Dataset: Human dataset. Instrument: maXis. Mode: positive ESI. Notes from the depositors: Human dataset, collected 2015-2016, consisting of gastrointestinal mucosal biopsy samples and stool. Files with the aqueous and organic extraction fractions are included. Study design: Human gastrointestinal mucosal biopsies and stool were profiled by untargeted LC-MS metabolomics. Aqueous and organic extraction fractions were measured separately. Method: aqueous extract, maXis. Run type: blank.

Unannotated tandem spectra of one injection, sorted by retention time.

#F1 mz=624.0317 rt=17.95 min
strong (>30%): 622.0286
medium (5-30%): 540.0048 477.9888
weak (<5%): 558.0142 475.9920 393.9695 455.9858

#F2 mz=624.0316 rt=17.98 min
strong (>30%): 622.0289
medium (5-30%): 540.0050 477.9872
weak (<5%): 558.0156 475.9919 393.9684

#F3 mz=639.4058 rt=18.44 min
strong (>30%): 639.4076
medium (5-30%): 325.1689 321.8867 225.1189 127.0404 637.4250 283.8123 102.0666 311.2893 227.1156 379.0731 311.2030 283.2637 454.3484 593.0190 190.1156 555.3616 99.9132 562.6793 605.7008 183.8937 238.1568

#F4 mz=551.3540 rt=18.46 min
strong (>30%): 551.3563
medium (5-30%): 135.0354 465.2467 519.8232 549.3355 250.1859 149.1339 419.8373 160.9730 469.7559 526.0963 171.9898 351.8768 170.8525 200.1415 267.0168 509.5100 548.0364 227.0738 498.2880 127.0323 240.2660

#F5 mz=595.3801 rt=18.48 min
strong (>30%): 595.3775
medium (5-30%): 235.1815 265.1880 334.1712 100.0464 581.8998 321.2381 370.0598 544.3478 107.0852 359.0934 491.9278 313.2770 319.1993 342.2047 294.8788 297.1839 494.1346 262.1443 197.0685 432.2413 307.2254

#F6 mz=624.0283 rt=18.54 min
strong (>30%): 622.0258
medium (5-30%): 540.0023 477.9860
weak (<5%): 558.0110 393.9669

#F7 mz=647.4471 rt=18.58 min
strong (>30%): 647.4517
medium (5-30%): 645.3989 487.3205 590.3815 203.0193 612.8768 160.9673 177.1101 321.2351 250.7480 102.0682 146.0903 147.1035 284.1898 133.0868 242.8384 292.2924 172.1064 115.0823 202.0292 99.1177 332.0608

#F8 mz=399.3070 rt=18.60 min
strong (>30%): 399.3044
medium (5-30%): 115.9627 116.9696 176.9823 119.9582 288.9364 296.2921 161.9670 117.9593 333.9449 156.9880 162.9919 327.0038 286.9657 321.7799 175.9935 393.9726 197.0657 186.9660 281.9503 128.9588 133.9724

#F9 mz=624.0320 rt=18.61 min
strong (>30%): 622.0286
medium (5-30%): 540.0053 558.0151
weak (<5%): 477.9881 393.9687 475.9909

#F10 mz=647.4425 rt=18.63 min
strong (>30%): 647.4471
medium (5-30%): 161.1190 133.0810 373.2380 117.0880 417.2422 173.0966 202.7874 574.3863 599.9273 175.1267 147.1000 471.3737 279.2021 316.2184 523.7830 644.6417 183.0560 431.2567 249.0606 621.4106 198.0319

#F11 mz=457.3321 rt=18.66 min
strong (>30%): 457.3319
medium (5-30%): 336.1701 354.1846
weak (<5%): 174.9843 157.0773 230.0199 309.1726 428.3659 320.2161 142.9936 113.8772 274.2867 159.9779 222.1152 130.9961 263.9083 271.1191 197.0059 211.0468 252.1431 131.1122 149.0972

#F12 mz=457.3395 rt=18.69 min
strong (>30%): 457.3416
medium (5-30%): 184.8880 354.1827 172.1120 455.3635 193.9800 161.1317 196.2345 269.0851 217.8986 269.8913 388.8666 286.2374 188.8374 392.6781 336.1732 185.8811 361.1826 310.1538 200.2366 261.8921 274.9240
